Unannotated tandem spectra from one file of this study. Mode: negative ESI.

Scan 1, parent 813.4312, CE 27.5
80.965 [100], 709.384 [70], 813.432 [46], 225.007 [33], 94.981 [23], 79.957 [22], 164.986 [16], 710.388 [15], 71.014 [10], 148.991 [9], 78.986 [8], 152.987 [8], 134.975 [7], 122.976 [6], 106.981 [5], 795.420 [5], 87.009 [5], 206.997 [5]

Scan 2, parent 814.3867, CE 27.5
61.988 [100], 80.965 [3]

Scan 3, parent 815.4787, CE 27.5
209.118 [100], 277.217 [76], 227.129 [11], 253.093 [8], 278.220 [7], 80.965 [7], 210.121 [5], 59.014 [4], 71.014 [4], 83.050 [4], 235.081 [4], 445.208 [3], 163.113 [3], 101.024 [2], 75.009 [2]

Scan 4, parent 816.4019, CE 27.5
61.988 [100], 59.014 [6], 141.017 [4], 80.965 [3]

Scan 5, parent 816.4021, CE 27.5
61.988 [100], 80.965 [4]

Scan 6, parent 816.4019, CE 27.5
61.988 [100], 80.965 [7]

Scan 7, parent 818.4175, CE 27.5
61.988 [100]

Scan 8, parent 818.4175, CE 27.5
61.988 [100]

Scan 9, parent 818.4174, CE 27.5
61.988 [100]

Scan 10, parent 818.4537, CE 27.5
61.988 [100]

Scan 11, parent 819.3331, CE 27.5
96.960 [100], 79.957 [4]

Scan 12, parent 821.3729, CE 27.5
61.988 [100], 207.102 [15], 209.118 [13], 71.014 [12], 225.113 [11], 82.954 [9], 109.066 [7], 163.112 [5], 300.998 [5], 669.313 [5], 171.103 [4], 821.367 [4], 59.014 [4], 80.965 [4], 235.082 [4], 96.960 [4], 199.097 [3], 607.273 [3]

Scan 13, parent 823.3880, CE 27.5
209.118 [100], 71.014 [29], 227.129 [24], 82.954 [22], 207.103 [15], 823.386 [14], 225.113 [13], 253.093 [12], 199.097 [11], 653.301 [7], 171.103 [7], 210.121 [5], 671.330 [5], 109.066 [5], 235.082 [5], 61.988 [4], 101.024 [4], 59.014 [4]

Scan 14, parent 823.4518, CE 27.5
823.451 [100], 80.965 [87], 225.007 [22], 94.981 [20], 79.957 [16], 164.986 [13], 71.014 [9], 78.986 [8], 148.991 [8], 134.976 [7], 152.986 [7], 122.976 [4], 206.996 [4], 106.981 [3], 85.030 [3], 101.024 [3], 73.029 [3], 87.009 [3]

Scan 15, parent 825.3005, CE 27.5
439.106 [100], 329.139 [39], 314.116 [19], 269.082 [14], 341.139 [13], 311.093 [12], 79.957 [11], 326.115 [11], 440.109 [10], 299.092 [9], 283.097 [4], 96.960 [4], 330.142 [3], 409.097 [2], 291.127 [2], 325.107 [2]

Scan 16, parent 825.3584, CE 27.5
96.960 [100], 305.106 [78], 307.122 [71], 306.109 [8], 308.126 [5], 79.957 [4], 98.956 [2]

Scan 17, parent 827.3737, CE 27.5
307.122 [100], 96.960 [67], 308.125 [8], 79.957 [2]

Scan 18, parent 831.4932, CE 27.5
80.965 [100], 831.493 [95], 79.957 [32], 94.981 [21], 225.007 [19], 164.986 [13], 71.014 [10], 122.976 [8], 78.986 [7], 148.991 [7], 134.976 [7], 152.986 [7], 106.981 [5], 85.030 [3], 125.024 [3], 87.009 [3], 206.996 [3], 101.024 [3]

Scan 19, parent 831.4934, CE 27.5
831.493 [100], 80.965 [95], 79.957 [33], 94.981 [21], 225.007 [20], 164.986 [14], 71.014 [9], 148.991 [7], 152.986 [7], 78.986 [7], 134.976 [6], 122.976 [5], 255.233 [5], 106.981 [4], 78.959 [4], 85.029 [4], 206.997 [4], 125.025 [4]

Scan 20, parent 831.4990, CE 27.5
831.494 [100], 80.965 [79], 78.959 [35], 255.233 [33], 79.957 [25], 122.976 [24], 277.216 [19], 241.012 [16], 164.986 [16], 61.988 [12], 87.009 [10], 124.971 [10], 94.981 [10], 225.007 [9], 152.996 [9], 96.969 [8], 152.986 [8], 629.292 [7]

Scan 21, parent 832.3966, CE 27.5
61.988 [100]

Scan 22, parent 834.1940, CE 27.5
300.027 [100], 771.198 [92], 301.035 [55], 271.025 [55], 255.030 [29], 151.003 [20], 772.202 [20], 178.998 [14], 243.030 [10], 107.014 [5], 96.960 [5], 272.029 [4], 302.038 [4], 121.029 [3], 163.003 [3], 83.014 [3], 227.035 [3], 254.022 [3]

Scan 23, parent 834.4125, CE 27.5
61.988 [100]

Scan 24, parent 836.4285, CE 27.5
61.988 [100]

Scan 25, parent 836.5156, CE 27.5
61.988 [100]

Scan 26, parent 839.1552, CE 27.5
96.960 [100], 79.957 [4]

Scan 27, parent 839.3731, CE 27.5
453.180 [100], 96.960 [71], 454.183 [11], 79.957 [3]

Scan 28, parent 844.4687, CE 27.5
61.988 [100], 781.426 [3]

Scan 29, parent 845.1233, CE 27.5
329.030 [100], 314.007 [75], 408.987 [74], 298.983 [49], 270.988 [17], 96.960 [10], 330.033 [7], 409.990 [5], 315.010 [5], 299.986 [3]

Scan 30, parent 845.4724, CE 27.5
80.965 [100], 845.472 [89], 79.957 [23], 225.007 [20], 94.981 [19], 164.986 [13], 71.014 [11], 148.991 [8], 78.986 [7], 134.976 [7], 152.986 [6], 122.976 [5], 85.029 [4], 106.981 [4], 101.024 [3], 206.996 [3], 125.024 [3], 255.234 [3]

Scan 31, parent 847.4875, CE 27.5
847.486 [100], 80.965 [94], 225.007 [24], 94.981 [23], 79.957 [19], 164.986 [16], 71.014 [9], 148.991 [8], 78.986 [8], 152.986 [7], 134.976 [6], 122.976 [5], 85.029 [4], 106.981 [4], 125.024 [4], 87.009 [4], 206.996 [3], 101.024 [3]

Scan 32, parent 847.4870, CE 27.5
847.485 [100], 80.965 [95], 94.981 [23], 225.007 [22], 79.957 [21], 164.986 [15], 71.014 [9], 152.986 [9], 78.986 [8], 148.991 [7], 134.976 [7], 61.988 [7], 122.976 [6], 125.025 [4], 85.029 [4], 106.981 [4], 761.412 [4], 82.961 [4]

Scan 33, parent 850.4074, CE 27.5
61.988 [100]

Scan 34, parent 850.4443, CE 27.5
61.988 [100]

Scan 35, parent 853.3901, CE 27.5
96.960 [100], 79.957 [4]

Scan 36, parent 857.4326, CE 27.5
695.379 [100], 150.032 [23], 696.383 [20], 165.056 [17], 665.370 [6], 149.024 [6], 195.066 [5], 162.032 [4], 96.960 [4], 177.056 [4], 71.014 [4], 161.024 [4], 61.988 [3], 73.029 [2], 164.048 [2]

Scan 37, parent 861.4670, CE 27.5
80.965 [100], 861.468 [71], 79.957 [59], 225.007 [30], 763.393 [26], 94.981 [19], 164.986 [15], 764.400 [10], 71.014 [9], 152.987 [9], 78.986 [7], 148.991 [7], 134.976 [6], 122.976 [6], 106.981 [5], 125.024 [5], 206.996 [5], 843.457 [4]

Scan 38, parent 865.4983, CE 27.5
865.498 [100], 80.965 [79], 225.007 [22], 94.981 [19], 79.957 [19], 164.986 [12], 148.992 [7], 134.976 [7], 71.014 [7], 152.986 [6], 78.986 [6], 122.976 [4], 85.029 [4], 125.024 [3], 206.997 [3], 87.009 [3], 106.981 [3], 609.257 [3]

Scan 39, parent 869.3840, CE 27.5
96.960 [100], 79.957 [4], 61.988 [3]

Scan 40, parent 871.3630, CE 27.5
307.122 [100], 96.960 [64], 308.125 [5]

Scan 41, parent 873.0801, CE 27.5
329.030 [100], 314.007 [77], 408.987 [72], 298.983 [48], 270.988 [16], 289.111 [15], 96.960 [15], 330.033 [6], 409.990 [5], 315.012 [4], 312.997 [4], 299.987 [3]

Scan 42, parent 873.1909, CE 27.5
439.106 [100], 329.139 [40], 314.116 [17], 341.139 [15], 269.082 [14], 311.092 [12], 79.957 [11], 326.116 [11], 299.092 [9], 440.110 [9], 283.097 [4], 330.143 [4], 409.098 [3], 281.081 [2], 96.960 [2]

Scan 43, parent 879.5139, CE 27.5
879.510 [100], 80.965 [85], 79.957 [26], 225.007 [25], 94.981 [21], 164.986 [14], 71.014 [9], 148.991 [8], 152.986 [7], 78.986 [7], 134.976 [6], 122.976 [4], 85.029 [3], 125.025 [3], 106.981 [3], 87.009 [3], 101.024 [3], 206.997 [3]

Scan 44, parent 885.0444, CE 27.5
329.030 [100], 314.007 [71], 408.987 [69], 298.983 [47], 270.988 [17], 330.034 [9], 409.989 [7], 96.960 [7], 315.010 [6], 299.986 [4], 71.014 [3], 312.999 [2]

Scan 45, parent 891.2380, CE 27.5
441.122 [100], 361.165 [31], 79.957 [31], 165.056 [12], 442.125 [10], 121.029 [6], 122.037 [6], 346.142 [5], 179.071 [4], 80.965 [3], 362.168 [3], 147.045 [2], 109.029 [2]

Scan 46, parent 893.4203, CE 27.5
96.960 [100], 79.957 [4]

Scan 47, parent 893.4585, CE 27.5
441.122 [100], 79.957 [33], 361.165 [29], 165.056 [12], 442.125 [8], 121.030 [6], 122.037 [6], 346.142 [5], 179.071 [4], 80.965 [3], 147.045 [3], 362.169 [3], 109.030 [2]

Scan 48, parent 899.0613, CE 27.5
329.030 [100], 314.007 [71], 408.987 [63], 298.983 [45], 270.988 [19], 330.034 [5], 409.990 [4], 315.011 [4], 299.986 [2]

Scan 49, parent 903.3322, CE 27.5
439.106 [100], 329.139 [40], 314.116 [16], 269.082 [14], 341.139 [14], 311.092 [12], 326.115 [11], 299.092 [10], 79.957 [9], 440.110 [8], 283.097 [4], 330.143 [3], 409.095 [2], 96.960 [2]

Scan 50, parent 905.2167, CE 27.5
441.122 [100], 79.957 [30], 361.165 [28], 165.056 [11], 442.126 [8], 121.030 [6], 122.037 [6], 346.142 [5], 179.071 [4], 80.965 [3], 463.087 [3], 147.045 [3], 362.169 [2], 109.030 [2], 300.028 [2]

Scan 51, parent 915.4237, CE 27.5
463.088 [100], 300.027 [46], 441.122 [38], 271.025 [36], 79.957 [14], 301.034 [13], 361.165 [12], 243.029 [8], 464.091 [7], 255.030 [5], 165.056 [5], 254.022 [4], 151.004 [3], 121.029 [3], 226.027 [3], 272.031 [3], 442.127 [3], 178.998 [2]

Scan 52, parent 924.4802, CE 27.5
110.974 [100], 398.322 [89], 634.774 [83], 201.209 [78]

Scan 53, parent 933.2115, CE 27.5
441.122 [100], 79.957 [30], 361.165 [28], 165.056 [11], 442.124 [8], 121.030 [7], 346.142 [5], 122.037 [5], 179.071 [4], 147.045 [3], 80.965 [3], 362.168 [2], 109.030 [2]

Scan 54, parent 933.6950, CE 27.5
455.353 [100], 933.695 [86], 456.356 [10], 407.329 [2]

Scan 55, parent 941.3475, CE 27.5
439.106 [100], 329.139 [41], 314.116 [18], 341.139 [15], 269.082 [14], 311.092 [12], 326.116 [11], 79.957 [9], 299.092 [9], 440.110 [7], 283.097 [4], 330.142 [2], 409.096 [2], 281.082 [2]

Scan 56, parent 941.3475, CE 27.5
439.106 [100], 329.139 [41], 314.116 [18], 341.139 [15], 269.082 [14], 311.092 [12], 326.116 [11], 79.957 [9], 299.092 [9], 440.110 [7], 283.097 [4], 330.142 [2], 409.096 [2], 281.082 [2]

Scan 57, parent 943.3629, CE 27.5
439.106 [100], 329.139 [40], 314.116 [18], 341.139 [16], 269.082 [12], 311.092 [12], 326.115 [11], 440.110 [10], 299.092 [9], 79.957 [9], 283.097 [4], 330.143 [4], 441.107 [3], 409.096 [3]

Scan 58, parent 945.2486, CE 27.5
433.077 [100], 300.027 [81], 271.024 [33], 120.996 [28], 301.034 [18], 255.030 [16], 434.080 [6], 243.030 [5], 151.003 [5], 443.156 [4], 439.106 [2], 272.029 [2]

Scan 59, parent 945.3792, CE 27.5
439.106 [100], 329.139 [43], 314.116 [18], 341.139 [16], 269.082 [16], 311.093 [13], 326.116 [11], 79.957 [10], 299.092 [10], 440.110 [7], 283.098 [4], 330.143 [3], 409.096 [2], 281.082 [2], 96.960 [2]

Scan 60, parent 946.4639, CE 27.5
453.337 [100], 485.363 [85], 451.322 [37], 454.340 [32], 486.367 [29], 452.325 [11], 441.339 [9], 407.331 [8], 497.324 [8], 886.480 [8], 207.102 [8], 277.216 [7], 278.220 [5], 97.066 [5], 208.106 [4], 397.132 [4], 405.315 [4], 71.014 [4]

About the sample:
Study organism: Camellia sinensis
Mass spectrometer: Q Exactive
Study: Reference metabolome of Camellia sinensis, several tissues, redundant spectra removed
